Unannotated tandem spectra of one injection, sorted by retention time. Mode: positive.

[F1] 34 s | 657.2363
Big peaks: 341.121. Mid-size peaks: 339.105 340.109 342.124. Small peaks: 205.047 266.076.

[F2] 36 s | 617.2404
Big peaks: 299.109 341.121. Mid-size peaks: 300.113 342.124. Small peaks: 205.047 266.076 301.115.

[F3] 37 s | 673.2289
Big peaks: 341.121 355.100. Mid-size peaks: 192.039 342.125 356.104. Small peaks: 185.042 193.046 205.047 266.075 324.080.

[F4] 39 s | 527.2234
Big peaks: 251.100. Mid-size peaks: 154.048 167.070 252.105 299.110. Small peaks: 136.076 179.071 196.097.

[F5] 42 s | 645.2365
Big peaks: 299.109 369.116. Mid-size peaks: 370.119. Small peaks: 185.042 206.055 207.063 300.113.

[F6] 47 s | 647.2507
Big peaks: 301.125 369.116. Mid-size peaks: 302.128. Small peaks: 97.028 207.062 370.119.

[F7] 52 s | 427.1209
Big peaks: 140.068. Mid-size peaks: 137.059 427.121. Small peaks: 70.065 71.050 72.081 74.096 84.044 84.081 85.028 91.925 97.028 111.044 125.059 141.071 143.070 147.043 162.068 177.054 203.070 221.080 265.149.

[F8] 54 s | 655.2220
Big peaks: 369.115. Mid-size peaks: 301.124 309.093 370.119. Small peaks: 185.042 206.054 207.062 310.095 333.060 351.986 370.063.

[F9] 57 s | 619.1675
Big peaks: 332.055 333.062. Mid-size peaks: 85.028 107.049 215.971 230.023 231.030 234.990 243.031 244.038 266.024 315.052 323.020 331.047 334.063 341.032. Small peaks: 178.979 189.020 301.124 378.026 438.097 439.104.

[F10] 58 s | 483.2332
Big peaks: 188.070. Mid-size peaks: 146.060 189.074 205.097. Small peaks: 144.081 159.092 206.101.

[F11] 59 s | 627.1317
Big peaks: 107.049 323.021 340.024 341.031. Mid-size peaks: 145.049 178.979 219.981 220.989 232.989 234.989 324.023 342.033 378.024. Small peaks: 85.028 97.029 127.039 131.049 196.989 215.972 275.993 322.012 379.030.

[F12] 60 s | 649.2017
Big peaks: 158.996 317.090 335.100 363.096. Mid-size peaks: 98.975 177.007 197.049 215.059 217.003 219.017 325.059 343.069 364.095 371.066 423.134. Small peaks: 85.028 235.012 237.029 249.043 267.053 309.093 318.094.

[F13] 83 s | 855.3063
Big peaks: 433.147. Mid-size peaks: 434.151 445.147. Small peaks: 91.927 105.058 221.765 446.153 541.856.

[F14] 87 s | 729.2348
Big peaks: 307.078. Mid-size peaks: 308.082 445.148. Small peaks: 145.026 185.042 446.151.

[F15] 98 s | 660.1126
Big peaks: 264.018 282.028 453.061. Mid-size peaks: 238.039 246.007 454.064. Small peaks: 70.065 84.081 86.096 140.068 171.133 256.048 265.022 265.093 283.032 285.833 327.015 422.785 603.447.

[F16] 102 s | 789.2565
Big peaks: 463.157. Mid-size peaks: 205.047 266.075 464.161. Small peaks: 206.050 267.083 349.090 417.153.

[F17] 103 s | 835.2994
Big peaks: 205.047 463.158. Mid-size peaks: 266.076 395.131 464.161. Small peaks: 206.051 232.071 233.078 267.082 396.135.

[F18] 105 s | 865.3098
Big peaks: 205.047 493.168. Mid-size peaks: 266.076 395.131 494.171. Small peaks: 206.049 267.082 396.136.

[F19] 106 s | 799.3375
Big peaks: 395.131 427.194. Mid-size peaks: 396.136 428.197. Small peaks: 185.042 232.070 233.078.

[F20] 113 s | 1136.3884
Big peaks: 177.055 309.096. Mid-size peaks: 97.028. Small peaks: 69.034 73.029 85.028 115.039 145.028 178.058 195.065 211.060 229.071 310.100 441.140.

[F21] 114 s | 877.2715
Big peaks: 175.037 317.084 469.132. Mid-size peaks: 431.132 470.135. Small peaks: 85.029 91.926 177.055 269.990 271.071 272.957 297.906 318.087 372.301 403.477 795.772.

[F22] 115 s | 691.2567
Big peaks: 283.115 431.131. Mid-size peaks: 175.037 284.118. Small peaks: 401.121 432.135.

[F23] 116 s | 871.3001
Big peaks: 177.055 431.132 463.158. Mid-size peaks: 175.037 205.047 309.096 401.121 432.135 464.161. Small peaks: 69.034 97.029 115.039 145.028 176.040 195.065 201.052 206.051 236.066 266.076 441.140.

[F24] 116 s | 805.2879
Big peaks: 397.147 431.131. Mid-size peaks: 175.037 432.135. Small peaks: 176.040 201.052 235.094 236.066 398.150 401.121.

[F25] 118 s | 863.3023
Big peaks: 423.127. Mid-size peaks: 205.047 424.129 463.158 464.162. Small peaks: 70.066 86.097 129.995 147.044 177.055 226.889 374.415 697.911.

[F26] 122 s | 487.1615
Big peaks: 209.078 301.072. Mid-size peaks: 302.075. Small peaks: 70.065 72.081 84.044 86.097 101.071 146.069 210.082.

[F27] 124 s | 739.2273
Big peaks: 205.047 461.142. Mid-size peaks: 177.055 266.076 309.096 462.145. Small peaks: 97.029 145.028 206.051 267.082 301.072.

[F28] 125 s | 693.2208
Big peaks: 301.072. Mid-size peaks: 302.075 415.136. Small peaks: 146.069 226.026 416.139.

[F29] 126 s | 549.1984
Big peaks: 271.115. Mid-size peaks: 272.118 301.072. Small peaks: 86.097 302.075.

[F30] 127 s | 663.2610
Big peaks: 271.115. Mid-size peaks: 272.118 415.136. Small peaks: 70.065 72.081 86.096.

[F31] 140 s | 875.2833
Big peaks: 449.142. Mid-size peaks: 107.049 181.047 450.145. Small peaks: 70.066 86.096 108.053 179.032 182.050 185.042 309.093 447.128 448.131 451.147.

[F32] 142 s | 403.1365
Big peaks: 206.055 403.137. Small peaks: 70.065 72.081 74.060 84.081 86.096 107.049 120.081 143.118 187.145 191.032 207.059 219.063 233.150.

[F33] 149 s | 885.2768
Big peaks: 179.031 447.126. Mid-size peaks: 107.049 185.042 448.129 461.141. Small peaks: 135.042 180.035 241.084 291.083 403.136 462.144.

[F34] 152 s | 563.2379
Big peaks: 245.069 301.095. Mid-size peaks: 227.059 263.080 302.099 319.106. Small peaks: 70.065 72.081 86.096 107.049 120.081 140.068 167.070 246.073 283.084 285.130 320.109 563.244.

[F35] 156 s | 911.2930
Big peaks: 463.157 471.126. Mid-size peaks: 123.044 464.161. Small peaks: 145.026 163.039 185.042 187.036 472.129.

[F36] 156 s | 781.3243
Big peaks: 341.157 463.157. Mid-size peaks: 342.161 464.161. Small peaks: 70.065 86.097 123.044 163.039.

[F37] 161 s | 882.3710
Big peaks: 147.044 163.039. Mid-size peaks: 148.047 164.042 309.096 325.091. Small peaks: 97.028 107.049 123.044 165.055 181.049 310.100 326.094 445.146 459.256.

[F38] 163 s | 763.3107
Big peaks: 341.157 445.147. Mid-size peaks: 342.161. Small peaks: 147.044 446.150.

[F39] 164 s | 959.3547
Big peaks: 537.194. Mid-size peaks: 123.044 147.044 445.147 538.197. Small peaks: 70.066 86.097 107.049 137.059 446.148.

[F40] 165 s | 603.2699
Big peaks: 245.070 415.164. Mid-size peaks: 123.044 227.059 263.080 416.167. Small peaks: 70.065 86.097 91.054 120.081 147.044 246.073 264.084.

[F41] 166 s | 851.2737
Big peaks: 445.147. Mid-size peaks: 429.112 446.150. Small peaks: 123.044 145.026 185.042 232.070 430.116.

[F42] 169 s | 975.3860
Big peaks: 447.162 551.209. Mid-size peaks: 448.166 552.213. Small peaks: 147.044 405.152.

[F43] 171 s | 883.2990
Big peaks: 447.163 459.126. Mid-size peaks: 448.166 460.129. Small peaks: 91.054 147.044 185.042 189.016 206.019 296.065 297.072.

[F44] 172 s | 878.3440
Big peaks: 91.054 147.044. Mid-size peaks: 243.065 309.096. Small peaks: 92.057 97.028 148.047 165.055 167.034 177.055 225.055 275.091 310.099.

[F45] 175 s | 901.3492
Big peaks: 447.163 477.173. Mid-size peaks: 448.166 478.176. Small peaks: 147.044.

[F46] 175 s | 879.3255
Big peaks: 91.054 147.044 447.163 455.131. Mid-size peaks: 148.047 177.055 243.065 309.096 448.167 456.134. Small peaks: 92.058 97.029 107.049 167.034 203.034 225.055 275.091 279.066 310.100 331.078 339.108 455.223.

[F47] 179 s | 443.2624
Big peaks: 147.044. Mid-size peaks: 148.047 443.262. Small peaks: 105.033 165.055 291.086 309.096.

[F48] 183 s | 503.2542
Big peaks: 272.128. Mid-size peaks: 107.049 138.091 273.131 366.170. Small peaks: 85.029 105.033 154.086 175.119 260.128 267.086 323.055 367.174 503.253.

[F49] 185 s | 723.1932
Big peaks: 289.068 333.062 413.121. Mid-size peaks: 334.065 414.124. Small peaks: 105.034 147.042 167.032 290.071.

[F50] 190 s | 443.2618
Big peaks: 177.055 178.058 443.262. Mid-size peaks: 145.028 146.032 147.044 265.154 266.158. Small peaks: 72.081 89.107 107.049 117.033 148.047 179.060 248.127 249.130 267.159.

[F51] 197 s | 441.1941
Big peaks: 177.055. Mid-size peaks: 145.028 178.058 265.154. Small peaks: 72.081 107.049 147.044 248.128 266.157 269.136.

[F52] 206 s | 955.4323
Big peaks: 105.034 181.047 425.251 553.168. Mid-size peaks: 107.049 289.068 426.255 554.171. Small peaks: 70.065 106.037 127.039 137.060 147.044 177.055 179.032 182.050 267.085 290.071 413.120 551.152 552.154.

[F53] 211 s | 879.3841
Big peaks: 177.055. Mid-size peaks: 105.033 145.028 323.091 439.186. Small peaks: 72.081 107.049 147.044 178.058 179.031 201.054 248.128 256.059 289.069 291.065 324.094 411.193 422.160 440.189 551.153 587.238 615.232.

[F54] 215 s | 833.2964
Big peaks: 175.037 427.267 428.270. Mid-size peaks: 105.034 107.049 205.048 429.273. Small peaks: 70.065 127.039 137.060 147.044 176.040 267.086.

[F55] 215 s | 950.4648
Big peaks: 105.034 107.049 267.086. Mid-size peaks: 127.039. Small peaks: 69.034 97.028 106.037 108.052 145.050 229.144 231.065 249.076 268.089 269.174 423.235 447.347 551.152.

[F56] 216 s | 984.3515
Big peaks: 105.034. Mid-size peaks: 107.049 159.044 267.086 281.044. Small peaks: 69.034 97.028 106.037 127.039 137.060 147.044 179.031 231.065 249.076 257.044 289.068 293.043 317.067 387.086 455.223 551.154 552.157.

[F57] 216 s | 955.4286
Big peaks: 105.034 179.032 289.068 551.152. Mid-size peaks: 107.049 135.042 241.084 427.267 552.156. Small peaks: 69.034 106.037 127.039 129.031 169.047 180.035 267.086 290.071 395.110 425.253 426.254 428.270 507.161.

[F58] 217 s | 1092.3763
Big peaks: 105.034 107.049 267.086. Mid-size peaks: 127.039. Small peaks: 69.034 106.037 108.052 231.065 249.076 268.089.

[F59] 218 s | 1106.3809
Big peaks: 105.034 107.049 267.086. Mid-size peaks: 127.039. Small peaks: 69.034 106.037 108.052 231.065 249.076 268.089.

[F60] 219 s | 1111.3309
Big peaks: 105.034 179.032 551.153. Mid-size peaks: 107.049 127.039 135.042 193.047 211.058 289.068 552.156 583.179. Small peaks: 69.034 106.037 149.058 180.035 241.083 267.086 289.020 290.071 395.111 565.168 584.182.

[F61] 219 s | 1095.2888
Big peaks: 105.034 179.032 551.153. Mid-size peaks: 107.049 127.039 135.042 197.012 267.087 289.068 429.085 552.155 567.130. Small peaks: 106.037 121.029 185.042 241.084 303.017 305.033 321.028 323.044 447.131 568.131.

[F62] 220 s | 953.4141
Big peaks: 105.034 179.032 425.252 551.153. Mid-size peaks: 107.049 127.039 135.042 267.086 289.068 426.255 552.156. Small peaks: 69.034 106.037 137.060 147.044 180.035 231.066 241.084 268.089 290.071 423.237 424.241.

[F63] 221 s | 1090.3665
Big peaks: 105.034 107.049 267.086. Mid-size peaks: 121.028 127.039. Small peaks: 69.034 106.037 108.053 139.039 227.070 231.065 249.076 268.089 283.081.

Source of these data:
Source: Mus musculus
MS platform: Q Exactive
Preparation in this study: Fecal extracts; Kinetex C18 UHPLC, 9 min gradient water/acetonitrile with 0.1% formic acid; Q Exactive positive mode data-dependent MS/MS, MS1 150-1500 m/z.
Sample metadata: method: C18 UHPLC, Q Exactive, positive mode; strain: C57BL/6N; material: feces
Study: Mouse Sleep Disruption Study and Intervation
